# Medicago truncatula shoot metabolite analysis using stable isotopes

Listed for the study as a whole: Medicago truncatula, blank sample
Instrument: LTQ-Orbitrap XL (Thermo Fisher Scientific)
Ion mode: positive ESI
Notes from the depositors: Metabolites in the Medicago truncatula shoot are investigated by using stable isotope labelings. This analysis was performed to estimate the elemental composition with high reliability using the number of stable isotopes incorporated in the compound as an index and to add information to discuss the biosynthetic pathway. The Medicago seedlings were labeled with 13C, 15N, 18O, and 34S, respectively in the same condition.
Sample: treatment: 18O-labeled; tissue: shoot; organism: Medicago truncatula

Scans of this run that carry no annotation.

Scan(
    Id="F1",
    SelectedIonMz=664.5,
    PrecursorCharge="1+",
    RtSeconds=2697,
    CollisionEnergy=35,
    mz_array=[648.4,647.3,603.3,559.3,535.2,321.1,309.2,277.3],
    intensity_array=[31,100,4,2,6,4,2,7]
)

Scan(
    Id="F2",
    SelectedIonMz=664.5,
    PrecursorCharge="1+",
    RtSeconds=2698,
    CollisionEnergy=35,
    mz_array=[648.3,647.5,604.3,560.3,536.4,535.4,322.2,321.2,278.2,277.2],
    intensity_array=[100,38,3,3,5,3,2,2,4,5]
)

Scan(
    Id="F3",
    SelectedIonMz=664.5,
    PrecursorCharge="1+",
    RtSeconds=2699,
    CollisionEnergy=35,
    mz_array=[647.3,603.3,559.3,535.3,321.3,309.1,277.3],
    intensity_array=[100,3,3,6,4,2,8]
)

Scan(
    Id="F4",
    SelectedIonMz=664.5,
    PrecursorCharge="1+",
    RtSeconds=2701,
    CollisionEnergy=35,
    mz_array=[647.2,603.4,559.3,535.2,321.2,277.2],
    intensity_array=[100,3,3,6,3,8]
)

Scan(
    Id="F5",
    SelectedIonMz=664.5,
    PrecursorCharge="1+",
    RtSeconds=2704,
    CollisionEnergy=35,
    mz_array=[647.3,603.3,559.3,535.2,365.1,321.2,309.2,277.3],
    intensity_array=[100,3,3,5,2,3,2,8]
)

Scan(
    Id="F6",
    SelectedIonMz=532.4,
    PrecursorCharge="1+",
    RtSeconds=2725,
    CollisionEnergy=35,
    mz_array=[515.2,403.2,321.1],
    intensity_array=[100,7,2]
)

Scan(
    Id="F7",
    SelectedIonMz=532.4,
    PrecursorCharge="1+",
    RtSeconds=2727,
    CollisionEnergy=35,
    mz_array=[515.3,403.3,321.2],
    intensity_array=[100,6,2]
)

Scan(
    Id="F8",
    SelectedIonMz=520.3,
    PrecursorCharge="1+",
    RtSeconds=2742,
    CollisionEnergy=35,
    mz_array=[502.4,184.1],
    intensity_array=[100,28]
)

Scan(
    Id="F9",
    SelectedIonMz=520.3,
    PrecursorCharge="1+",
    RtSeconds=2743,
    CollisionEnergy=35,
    mz_array=[502.4,184.1],
    intensity_array=[100,29]
)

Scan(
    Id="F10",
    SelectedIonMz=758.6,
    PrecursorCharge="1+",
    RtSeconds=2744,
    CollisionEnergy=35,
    mz_array=[740.9,740.2,739.5,721.7,703.5,697.1,616.7,615.5,600.9,585.3,576.0,502.6,496.4,480.3,478.7,461.5,443.2,335.3],
    intensity_array=[37,29,100,34,14,28,30,14,16,29,16,32,21,15,22,41,23,16]
)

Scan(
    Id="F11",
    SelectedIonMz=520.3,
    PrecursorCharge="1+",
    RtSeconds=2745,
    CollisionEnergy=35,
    mz_array=[502.4,184.1],
    intensity_array=[100,30]
)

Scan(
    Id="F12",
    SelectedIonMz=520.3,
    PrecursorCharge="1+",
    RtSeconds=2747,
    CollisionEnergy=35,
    mz_array=[502.4,184.1],
    intensity_array=[100,32]
)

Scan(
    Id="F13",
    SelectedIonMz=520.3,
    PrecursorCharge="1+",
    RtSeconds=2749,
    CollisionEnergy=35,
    mz_array=[502.4,184.1],
    intensity_array=[100,29]
)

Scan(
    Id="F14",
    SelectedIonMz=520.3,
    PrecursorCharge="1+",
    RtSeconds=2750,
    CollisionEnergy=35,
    mz_array=[502.4,184.2],
    intensity_array=[100,28]
)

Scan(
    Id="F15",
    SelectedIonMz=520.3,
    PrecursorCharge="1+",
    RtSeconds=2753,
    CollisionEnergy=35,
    mz_array=[502.4,184.1],
    intensity_array=[100,33]
)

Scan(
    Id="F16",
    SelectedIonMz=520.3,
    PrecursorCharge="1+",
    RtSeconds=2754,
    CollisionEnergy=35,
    mz_array=[502.4,184.1],
    intensity_array=[100,28]
)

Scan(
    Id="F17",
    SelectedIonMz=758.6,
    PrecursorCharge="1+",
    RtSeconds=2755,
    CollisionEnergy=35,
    mz_array=[740.7,739.6,722.5,721.4,703.5,679.7,615.6,502.4,480.5,479.5,478.7,462.2,461.4,443.3,387.4,369.5,351.4,335.4],
    intensity_array=[32,100,19,42,21,14,14,18,12,20,18,13,36,19,12,13,21,16]
)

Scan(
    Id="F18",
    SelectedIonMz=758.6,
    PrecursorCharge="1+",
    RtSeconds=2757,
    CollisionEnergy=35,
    mz_array=[741.5,740.4,739.4,722.5,721.5,697.4,615.6,614.6,502.6,496.5,479.5,478.7,461.7,461.0,387.4,369.4,351.3,335.2],
    intensity_array=[12,31,100,30,41,14,11,14,12,12,23,12,23,13,12,25,11,13]
)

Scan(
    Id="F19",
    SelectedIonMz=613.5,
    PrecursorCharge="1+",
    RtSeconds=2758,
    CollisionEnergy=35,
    mz_array=[596.5,595.5,578.7,558.5,557.5,540.5,539.5,530.5,522.5,521.5,515.6,504.5,503.6,490.5,489.5,476.5,337.4,336.4],
    intensity_array=[100,45,7,8,4,23,10,7,36,16,5,11,11,7,4,4,4,5]
)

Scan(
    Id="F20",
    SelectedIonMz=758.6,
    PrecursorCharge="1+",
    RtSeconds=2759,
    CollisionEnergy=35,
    mz_array=[740.5,739.5,722.5,721.5,704.5,703.6,618.5,615.6,503.4,479.5,478.7,462.4,461.5,443.4,405.1,369.3,351.4,335.5],
    intensity_array=[25,100,12,19,8,12,6,9,7,23,16,6,27,17,17,8,9,9]
)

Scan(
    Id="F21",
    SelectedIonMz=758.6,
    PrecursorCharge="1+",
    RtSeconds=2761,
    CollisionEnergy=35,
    mz_array=[740.6,739.4,722.5,721.6,703.6,679.8,617.6,616.6,614.6,502.4,496.4,479.1,462.4,461.4,443.4,405.4,369.3,351.4],
    intensity_array=[99,100,29,53,49,18,27,21,19,42,25,69,23,68,44,29,32,18]
)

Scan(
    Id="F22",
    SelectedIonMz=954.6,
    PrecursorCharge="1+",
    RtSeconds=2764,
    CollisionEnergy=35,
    mz_array=[936.4,921.3,918.6,911.4,909.8,892.4,854.8,678.8,646.8,641.8,613.3,595.8,584.3,567.5,461.3,431.5,383.4,334.9],
    intensity_array=[16,11,8,36,19,8,16,9,10,12,100,28,8,10,8,9,8,11]
)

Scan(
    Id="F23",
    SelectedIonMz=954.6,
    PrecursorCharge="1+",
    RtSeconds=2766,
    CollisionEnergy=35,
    mz_array=[938.0,936.8,909.9,909.2,875.0,715.0,709.8,699.8,679.7,613.6,595.7,521.8,505.6,500.4,429.2,423.9,332.3,289.3],
    intensity_array=[9,7,10,12,29,6,7,8,12,100,10,16,6,7,7,20,6,7]
)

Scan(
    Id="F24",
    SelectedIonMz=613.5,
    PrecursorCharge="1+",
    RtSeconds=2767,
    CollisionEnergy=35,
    mz_array=[596.5,595.5,578.5,558.6,557.7,544.4,540.5,539.5,530.4,522.5,521.7,518.6,504.5,503.7,490.4,476.4,338.4,335.3],
    intensity_array=[100,28,6,6,5,5,22,9,7,31,19,5,14,6,7,5,5,6]
)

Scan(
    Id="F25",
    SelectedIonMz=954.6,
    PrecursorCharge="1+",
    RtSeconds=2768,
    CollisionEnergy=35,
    mz_array=[938.9,936.8,924.5,910.2,908.6,857.3,835.7,792.5,790.7,741.7,714.9,692.4,683.5,682.2,613.4,595.7,521.7,503.7],
    intensity_array=[13,37,58,42,39,65,17,45,14,13,27,60,21,23,15,13,34,100]
)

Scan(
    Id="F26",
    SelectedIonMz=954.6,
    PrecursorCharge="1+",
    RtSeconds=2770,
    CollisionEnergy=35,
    mz_array=[954.7,936.9,936.0,909.5,895.3,805.6,792.6,773.8,699.3,698.7,676.6,660.5,644.4,613.4,481.1,375.0,362.3,315.4],
    intensity_array=[79,43,37,77,93,81,58,22,21,33,46,30,32,87,28,44,100,52]
)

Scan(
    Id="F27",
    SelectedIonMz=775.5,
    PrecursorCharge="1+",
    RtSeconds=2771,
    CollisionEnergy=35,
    mz_array=[632.6,613.6,520.4,519.4,497.4],
    intensity_array=[5,9,3,100,47]
)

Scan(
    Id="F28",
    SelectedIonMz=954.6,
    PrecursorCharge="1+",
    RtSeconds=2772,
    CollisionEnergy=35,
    mz_array=[954.5,937.0,927.7,863.6,797.1,699.6,644.2,606.6,543.8,503.4,486.6,401.3,391.6],
    intensity_array=[100,17,39,19,11,12,14,7,24,11,43,8,9]
)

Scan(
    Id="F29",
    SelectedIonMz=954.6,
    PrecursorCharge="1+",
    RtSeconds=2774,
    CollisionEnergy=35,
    mz_array=[909.6,841.0,807.4,792.6,788.8,631.7,625.5,614.1,403.5],
    intensity_array=[19,8,19,100,52,40,56,34,39]
)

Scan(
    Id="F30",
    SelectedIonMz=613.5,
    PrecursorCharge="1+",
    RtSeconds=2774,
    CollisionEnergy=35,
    mz_array=[596.5,595.7,578.5,560.5,558.6,544.1,540.5,539.6,530.6,522.6,521.6,518.5,504.5,503.5,490.5,489.6,337.4,336.4],
    intensity_array=[100,53,9,5,7,6,30,13,9,38,20,8,20,8,8,6,6,6]
)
